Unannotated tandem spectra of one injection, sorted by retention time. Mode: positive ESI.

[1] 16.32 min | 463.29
463.46 48
463.30 1000
343.29 41
247.19 42
215.10 50
205.01 50
172.07 47
171.03 48
162.94 41
121.06 41

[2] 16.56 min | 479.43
479.44 1000
477.36 62
463.43 114
462.44 188
461.43 298
441.30 65
422.36 72
421.36 111
225.14 107
125.11 95

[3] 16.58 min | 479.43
479.44 1000
477.29 57
463.42 57
462.43 134
461.43 319
457.98 54
425.28 59
421.37 172
321.32 79
125.11 65

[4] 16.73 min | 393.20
393.30 82
393.21 1000
391.28 113
391.23 106
390.28 62
350.55 63
329.24 82
295.25 65
269.23 65
207.15 68

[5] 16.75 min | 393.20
393.29 81
393.21 1000
391.27 71
390.25 52
329.24 104
275.31 66
233.35 54
233.12 48
203.13 53
149.01 55

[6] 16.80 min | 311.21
311.26 486
311.22 1000
309.20 547
309.13 80
293.14 67
291.12 66
210.10 69
164.26 66
142.94 68
88.39 75

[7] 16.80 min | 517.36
517.37 1000
477.29 96
475.77 115
456.33 98
343.25 105
252.87 96
221.92 98
215.03 105
171.48 148
151.05 96

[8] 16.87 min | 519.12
517.37 136
356.08 70
355.07 60
338.07 81
337.06 129
301.15 78
205.05 118
188.04 78
187.04 1000
173.02 384

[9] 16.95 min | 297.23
297.24 1000
280.01 67
250.60 82
227.47 52
199.95 60
195.03 53
176.08 49
165.05 140
122.66 49
87.32 49

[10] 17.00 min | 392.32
392.33 1000
369.72 183
311.28 176
243.21 173
179.15 199
174.13 169
172.11 296
170.00 169
164.10 179
91.47 169

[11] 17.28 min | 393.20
393.31 104
393.21 1000
393.16 50
391.20 64
356.89 55
302.38 50
262.17 58
261.17 51
186.08 49
161.13 49

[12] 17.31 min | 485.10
485.36 39
485.11 1000
482.46 41
481.44 58
408.19 38
372.56 39
357.35 49
315.27 42
302.23 37
243.94 37

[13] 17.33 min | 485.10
485.28 38
485.18 53
485.11 1000
482.29 51
441.30 68
430.81 39
378.26 39
357.36 41
279.60 37
76.27 39

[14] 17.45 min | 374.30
374.30 1000
372.36 60
371.15 60
305.16 102
283.26 57
281.89 75
217.08 60
211.12 57
165.32 56
164.48 58

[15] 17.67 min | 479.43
479.44 1000
479.34 134
479.28 148
462.43 187
461.42 358
421.36 250
345.24 157
321.33 177
225.14 156
159.01 124

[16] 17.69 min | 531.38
531.38 1000
529.36 76
500.30 78
471.36 70
388.22 74
358.18 71
229.08 70
226.95 141
210.11 70
124.40 67

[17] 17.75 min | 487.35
487.36 1000
485.34 98
485.10 73
338.15 76
316.83 69
301.86 96
276.15 68
157.02 68
72.96 84
52.39 83

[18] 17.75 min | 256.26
256.36 105
256.26 1000
256.19 97
256.16 97
254.15 81
239.15 93
195.92 93
129.99 111
89.80 125
85.97 89

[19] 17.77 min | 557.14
557.38 51
557.15 1000
556.86 54
555.34 135
554.89 61
553.64 49
487.53 53
445.34 51
432.63 50
335.08 49

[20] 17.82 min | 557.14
557.28 36
557.15 1000
555.35 87
555.30 38
554.87 35
554.35 44
546.73 35
532.45 38
500.96 39
462.97 37

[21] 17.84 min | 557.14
557.49 26
557.15 1000
555.34 64
554.37 24
553.98 25
526.36 24
397.36 22
327.98 22
299.56 22
163.15 22

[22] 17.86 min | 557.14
557.34 44
557.15 1000
556.86 29
555.34 29
554.38 36
554.35 23
525.22 20
423.24 20
396.45 23
153.07 20

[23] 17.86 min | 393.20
393.21 1000
393.12 64
393.04 60
377.42 52
345.75 51
329.24 51
159.11 54
155.69 49
149.02 92
125.85 47

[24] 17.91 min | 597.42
597.43 1000
594.38 69
566.30 88
435.38 65
405.75 69
226.95 146
226.18 65
177.71 70
117.60 79
53.59 73

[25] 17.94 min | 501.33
501.43 148
501.34 1000
388.87 101
320.86 91
268.22 101
265.96 119
240.19 93
226.95 148
147.05 101
62.18 95

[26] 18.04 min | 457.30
457.31 1000
455.31 400
423.37 89
316.24 95
315.23 303
245.15 162
181.16 90
134.11 90
131.09 85
129.52 87

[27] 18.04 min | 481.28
481.44 172
481.29 1000
479.44 521
479.33 110
462.44 155
461.43 313
421.37 194
355.22 461
321.32 177
106.51 107

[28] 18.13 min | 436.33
436.34 1000
436.25 58
436.04 28
358.36 35
357.36 56
353.25 26
270.46 28
229.82 33
157.15 25
135.01 27

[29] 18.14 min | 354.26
354.26 1000
319.34 206
315.15 192
312.70 215
287.01 248
185.14 192
178.82 257
160.47 192
93.07 192
56.48 238

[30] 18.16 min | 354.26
354.27 1000
352.34 315
352.19 527
315.16 295
228.52 288
168.33 383
149.06 322
145.59 363
142.94 288
106.91 383

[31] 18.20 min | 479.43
479.44 1000
479.35 159
462.43 264
461.43 379
423.36 188
421.35 285
355.22 214
321.32 230
263.41 154
225.15 170

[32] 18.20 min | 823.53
823.54 1000
366.29 108
329.20 104
325.20 128
261.13 171
251.12 110
219.11 110
217.11 141
158.96 98
147.12 100

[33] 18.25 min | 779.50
779.66 101
779.51 1000
776.64 120
759.75 87
626.76 87
500.33 81
369.25 84
226.94 134
185.08 132
184.07 213

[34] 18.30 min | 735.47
735.48 1000
733.49 123
731.52 93
658.54 91
498.37 139
475.38 113
474.39 137
237.16 162
226.95 108
79.33 93

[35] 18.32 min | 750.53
750.88 127
750.55 1000
747.55 124
714.63 79
711.37 168
709.38 200
369.30 81
320.25 76
199.98 76
141.09 76

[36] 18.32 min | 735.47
735.60 83
735.49 1000
733.55 71
636.38 55
556.85 71
499.39 65
498.37 75
474.37 176
330.18 55
226.95 80

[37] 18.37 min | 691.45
691.46 1000
689.50 100
646.56 60
628.38 60
443.35 60
265.97 76
254.28 60
226.96 73
158.96 60
128.95 70

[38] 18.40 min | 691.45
691.58 121
691.46 1000
691.37 91
445.37 104
392.21 84
237.23 84
226.95 156
216.79 84
211.00 106
135.00 84

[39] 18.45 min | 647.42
647.55 108
647.44 1000
647.14 119
645.48 95
644.50 73
510.96 73
305.15 82
249.88 91
226.95 72
174.94 85

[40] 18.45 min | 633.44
633.45 1000
633.13 186
631.42 115
631.17 155
631.11 309
430.91 115
362.92 208
294.95 146
226.94 134
117.02 113

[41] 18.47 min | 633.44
633.53 124
633.46 1000
633.17 303
633.12 194
631.44 96
631.18 121
631.11 146
430.92 152
362.93 84
226.95 152

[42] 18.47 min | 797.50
797.51 1000
797.17 159
795.52 155
794.69 127
521.30 151
520.30 282
519.29 170
357.13 153
226.95 166
137.12 215

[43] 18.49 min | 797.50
797.52 1000
760.93 84
546.29 94
520.28 154
519.30 269
354.28 84
243.94 87
170.14 84
159.13 79
127.04 84

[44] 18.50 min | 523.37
523.37 1000
521.49 98
520.29 74
356.07 80
320.86 74
229.13 80
219.19 83
173.08 102
165.17 105
158.96 74

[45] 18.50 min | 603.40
603.41 1000
599.91 63
570.35 69
388.34 74
325.28 63
261.20 67
173.08 234
159.97 71
158.97 160
138.98 93

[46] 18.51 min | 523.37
523.48 79
523.46 79
523.38 1000
481.34 68
455.31 102
271.48 91
173.08 107
150.13 127
149.05 68
121.09 81

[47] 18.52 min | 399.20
399.21 1000
398.98 96
397.33 110
343.49 127
265.97 167
261.08 103
258.64 96
226.95 127
185.08 109
108.97 86

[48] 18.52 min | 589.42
589.43 1000
558.10 90
523.14 94
465.37 98
451.10 105
388.48 109
310.32 90
298.25 98
209.11 120
173.08 162

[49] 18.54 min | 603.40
603.41 1000
600.78 52
513.36 52
473.20 46
469.34 48
401.32 51
362.92 69
197.85 48
173.08 145
101.80 57

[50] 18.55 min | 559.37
559.52 84
559.48 122
559.38 1000
557.44 88
352.91 88
273.23 94
226.95 123
219.45 92
177.12 84
176.60 84

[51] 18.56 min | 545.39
545.40 1000
545.25 74
424.37 68
371.16 74
320.65 71
270.97 69
251.15 72
210.95 86
186.12 75
136.12 92

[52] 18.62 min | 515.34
515.36 1000
339.98 82
243.94 123
227.96 85
223.09 82
217.11 92
209.00 85
158.96 166
140.96 101
122.94 84

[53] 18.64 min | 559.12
559.49 41
559.38 555
559.13 1000
557.41 32
517.34 32
495.26 25
484.43 26
429.09 40
403.90 29
135.01 26

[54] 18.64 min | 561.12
561.40 76
561.13 522
559.38 709
559.13 1000
558.58 43
558.17 43
494.22 43
474.39 43
426.70 41
136.11 41

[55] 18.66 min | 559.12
559.38 366
559.23 29
559.13 1000
557.39 45
492.98 29
439.15 29
415.91 28
235.21 29
217.10 31
114.22 34

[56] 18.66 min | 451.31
451.47 79
451.32 1000
451.24 101
449.38 115
408.22 82
323.25 96
305.11 81
249.92 84
241.04 89
201.59 98

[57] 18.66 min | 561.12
561.37 36
561.13 271
559.38 465
559.29 36
559.13 1000
358.16 34
294.94 34
213.88 34
152.89 35
114.02 46

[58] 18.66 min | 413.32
413.32 1000
410.41 77
371.16 85
319.36 78
274.09 86
227.84 85
189.13 86
164.16 77
67.48 93
59.72 80

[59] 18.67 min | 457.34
457.35 420
457.29 96
455.31 1000
393.22 143
336.88 79
320.86 86
205.26 86
169.65 100
132.43 98
54.43 80

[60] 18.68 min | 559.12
559.51 104
559.37 1000
559.32 84
559.13 707
557.24 84
555.85 91
505.29 96
488.88 86
312.16 98
223.14 82

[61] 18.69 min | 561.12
561.39 135
561.13 264
559.38 1000
559.13 453
557.17 89
545.51 81
371.18 113
303.40 80
237.82 80
53.51 81

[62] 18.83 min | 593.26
593.55 68
593.28 1000
590.40 70
534.26 104
533.26 165
462.25 81
455.32 98
291.17 65
217.10 89
173.08 80

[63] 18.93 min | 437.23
437.23 1000
422.37 111
421.36 109
371.15 264
367.29 115
358.37 106
357.36 177
339.35 109
116.06 115
113.15 122

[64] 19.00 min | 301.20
301.21 1000
301.14 198
283.18 54
232.32 44
218.32 43
177.12 42
149.24 40
108.54 43
101.07 39
82.83 38

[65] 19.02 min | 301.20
301.21 1000
301.14 163
283.18 55
257.24 39
240.23 36
239.14 39
217.10 36
214.47 39
190.01 35
137.79 37

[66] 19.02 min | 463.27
463.42 125
463.36 174
463.28 1000
463.23 153
461.34 157
394.22 116
393.20 507
264.22 130
213.96 132
127.15 118

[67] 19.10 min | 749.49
749.74 101
749.50 1000
746.52 78
727.67 82
709.38 177
687.59 79
685.46 85
265.96 229
158.96 81
129.98 117

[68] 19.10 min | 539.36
539.37 1000
537.25 102
498.35 80
480.82 81
479.34 224
469.93 92
243.09 81
218.11 90
207.12 80
197.14 85

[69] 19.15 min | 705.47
705.60 122
705.47 1000
702.44 95
498.90 88
490.30 90
430.91 201
226.94 204
216.92 103
206.84 82
136.06 228

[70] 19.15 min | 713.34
713.62 185
713.51 82
713.45 119
711.61 109
472.37 112
362.92 117
236.14 125
226.95 1000
158.96 384
48.40 87

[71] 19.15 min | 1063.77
579.39 158
578.38 530
577.39 1000
576.91 119
573.18 112
555.38 127
488.85 112
466.69 112
362.92 112
226.95 235

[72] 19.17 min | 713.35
713.57 133
713.48 103
711.60 175
710.60 165
472.35 113
355.33 106
227.94 113
226.95 1000
184.47 89
158.96 283

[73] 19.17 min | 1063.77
825.46 92
579.86 108
579.39 130
578.38 615
577.48 119
577.38 1000
575.12 119
509.40 112
226.95 145
173.08 86

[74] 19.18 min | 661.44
661.44 1000
659.51 148
658.63 88
651.73 97
594.38 112
175.04 91
174.93 89
173.08 84
115.31 94
74.59 93

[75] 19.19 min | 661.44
661.45 1000
659.58 84
659.55 93
659.47 88
658.49 91
293.99 65
217.11 129
213.96 72
171.09 82
165.17 64

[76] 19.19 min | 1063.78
861.32 78
826.33 80
650.50 84
579.40 184
578.39 553
577.39 1000
509.40 85
474.92 95
265.96 102
226.95 154

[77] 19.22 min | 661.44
661.45 1000
659.50 82
649.65 82
594.37 82
420.88 104
384.38 93
372.27 88
317.17 90
198.05 81
92.85 84

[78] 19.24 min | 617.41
617.42 1000
614.39 89
601.61 82
395.01 88
371.58 89
217.11 96
216.92 79
173.08 82
165.12 72
104.07 72

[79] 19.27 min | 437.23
437.39 116
437.35 116
437.24 1000
435.35 142
434.20 91
371.16 86
357.35 150
160.12 87
127.92 102
77.14 84

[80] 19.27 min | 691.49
691.50 1000
691.35 78
689.50 150
487.12 67
484.89 67
469.93 86
398.21 71
366.31 69
217.11 93
122.11 71

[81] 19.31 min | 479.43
479.44 1000
479.35 356
462.43 151
461.42 168
441.29 122
422.37 71
421.36 103
343.22 62
212.85 47
107.82 51

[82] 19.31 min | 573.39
573.50 97
573.39 1000
571.46 86
570.32 110
525.31 68
422.28 87
363.25 78
301.22 106
242.18 68
173.08 110

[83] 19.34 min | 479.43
479.44 1000
476.27 118
462.43 237
461.43 142
442.32 108
441.30 371
421.36 197
381.31 118
321.32 125
225.15 107

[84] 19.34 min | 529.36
529.43 149
529.37 1000
527.40 182
526.84 105
484.06 103
472.74 107
425.14 121
403.14 105
226.95 125
175.04 113

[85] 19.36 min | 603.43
603.44 1000
603.35 106
601.55 103
601.47 208
600.53 112
455.04 89
401.95 118
385.25 104
265.96 178
173.07 104

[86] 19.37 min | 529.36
529.36 1000
527.52 88
527.40 220
512.44 95
511.32 90
510.48 93
507.01 95
392.30 108
357.20 104
226.95 135

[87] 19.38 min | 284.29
284.29 1000
260.51 59
256.00 71
217.10 117
184.07 61
176.38 64
145.10 52
128.11 56
117.41 53
60.79 61

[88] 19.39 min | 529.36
529.37 1000
526.43 109
526.34 115
513.29 93
452.93 85
369.55 85
315.67 85
265.46 85
229.03 83
226.95 109

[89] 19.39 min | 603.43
603.44 1000
601.50 144
545.42 94
455.31 108
430.91 174
401.93 140
298.31 135
260.93 107
173.08 206
112.41 94

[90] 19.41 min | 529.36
529.37 1000
529.30 93
407.08 81
371.18 82
305.59 88
270.74 77
267.20 87
264.94 82
226.95 125
158.96 108

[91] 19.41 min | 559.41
559.53 169
559.42 1000
557.17 146
556.86 83
352.28 92
322.95 97
317.27 81
226.95 99
216.93 121
123.12 83

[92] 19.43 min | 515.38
515.39 1000
495.34 102
482.30 91
457.40 93
386.44 96
379.94 93
242.92 82
175.96 98
148.95 85
130.00 89

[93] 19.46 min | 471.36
471.37 1000
469.33 220
469.30 119
371.31 68
296.03 67
265.97 116
226.95 98
190.97 70
173.08 67
161.06 68

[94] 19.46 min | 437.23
437.24 1000
421.36 64
371.22 64
371.16 75
357.36 81
320.55 61
308.88 61
304.97 56
298.31 59
283.27 75

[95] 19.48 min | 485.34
485.34 1000
485.23 141
442.30 297
441.34 192
441.30 261
415.32 118
332.91 103
315.18 107
133.99 114
118.99 103

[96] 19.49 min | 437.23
437.34 85
437.23 1000
372.15 84
371.17 246
337.16 90
329.26 95
301.23 85
200.95 90
185.07 85
130.06 84

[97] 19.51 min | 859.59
859.61 86
442.30 260
441.30 1000
430.91 97
401.94 106
315.15 123
305.30 94
302.23 94
226.95 309
209.27 86

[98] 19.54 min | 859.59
857.68 129
719.84 131
503.24 137
498.91 148
443.30 140
442.30 395
441.30 1000
371.15 150
362.94 167
226.95 247

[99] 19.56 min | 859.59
535.22 77
498.91 104
469.32 72
443.31 83
442.30 214
441.30 1000
355.44 83
315.14 72
249.29 72
226.95 111

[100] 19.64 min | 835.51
702.86 141
634.88 94
566.89 230
441.30 308
430.90 182
270.97 105
251.02 113
226.95 747
173.08 1000
92.09 110

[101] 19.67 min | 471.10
471.33 251
471.10 1000
469.33 198
469.31 234
449.29 109
402.52 102
333.97 134
265.96 219
172.12 164
171.12 113

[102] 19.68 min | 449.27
412.17 113
401.97 97
382.30 309
381.30 1000
380.20 95
315.23 93
243.94 90
226.96 97
180.04 88
151.62 102

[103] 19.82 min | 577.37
577.38 420
574.45 139
541.36 184
540.36 135
510.40 394
509.40 1000
441.29 126
430.92 274
371.16 176
226.95 137

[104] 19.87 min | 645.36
645.40 124
645.36 135
643.08 114
577.39 107
510.40 174
509.40 1000
242.92 135
191.18 103
158.96 268
158.08 101

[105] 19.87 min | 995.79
995.78 201
577.39 72
511.41 156
510.40 436
509.39 1000
430.91 92
409.38 70
362.91 89
242.93 82
226.95 152

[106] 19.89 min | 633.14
633.48 126
633.41 132
633.15 1000
631.42 136
631.19 140
498.90 153
430.91 270
362.93 490
226.95 524
158.96 236

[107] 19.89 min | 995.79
995.80 79
511.40 67
510.40 314
509.39 1000
498.91 47
441.29 46
362.92 55
289.23 40
226.95 120
158.96 60

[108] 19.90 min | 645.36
645.48 162
645.37 215
643.54 153
510.40 572
509.39 1000
450.38 129
226.95 164
159.97 121
158.96 302
157.08 110

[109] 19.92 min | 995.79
995.81 101
511.39 72
510.47 40
510.40 340
509.39 1000
506.44 27
504.44 28
449.37 44
362.91 28
226.95 64

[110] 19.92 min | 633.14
633.41 114
633.36 100
633.15 1000
631.44 266
631.37 120
430.91 380
362.93 376
294.94 131
226.95 367
158.96 183

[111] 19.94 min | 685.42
685.56 93
685.43 1000
683.42 83
550.81 63
549.49 69
509.39 78
430.92 87
342.03 61
226.95 83
197.98 101

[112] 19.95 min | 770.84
770.54 130
567.91 184
566.89 389
498.90 464
431.92 164
430.91 225
362.92 207
226.95 1000
217.11 177
158.96 441

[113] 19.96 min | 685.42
685.52 92
685.44 1000
610.28 58
596.55 58
515.91 61
510.38 66
509.39 88
427.31 64
226.95 88
136.11 65

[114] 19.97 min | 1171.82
1171.84 130
687.46 88
686.44 502
685.44 1000
680.48 62
521.91 48
510.41 68
509.40 83
493.39 46
226.95 147

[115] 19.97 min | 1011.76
1011.76 74
528.37 98
527.88 81
527.37 218
526.38 486
525.37 1000
523.38 86
509.40 146
362.92 77
226.95 116

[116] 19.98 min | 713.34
643.53 81
577.38 71
347.55 68
294.94 78
227.96 123
226.95 1000
158.96 359
151.09 70
140.09 81
90.98 78

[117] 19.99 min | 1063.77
1063.79 231
644.54 75
579.40 101
578.39 245
577.38 1000
511.41 150
510.40 440
509.40 755
389.14 63
226.95 97

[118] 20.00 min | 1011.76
880.63 41
527.37 190
526.38 263
525.37 1000
524.39 36
510.39 41
509.40 60
430.91 47
226.95 104
200.95 38

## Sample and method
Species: Peltigera hymenina (lichen)
Mass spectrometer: maXis
Method: UHPLC C18, Maxis Q-TOF, positive ESI
Extract: 50:50 acetonitrile/water
Material: lichen surface scrape
Data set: Peltigera sp Lichen Average Surface Scrape
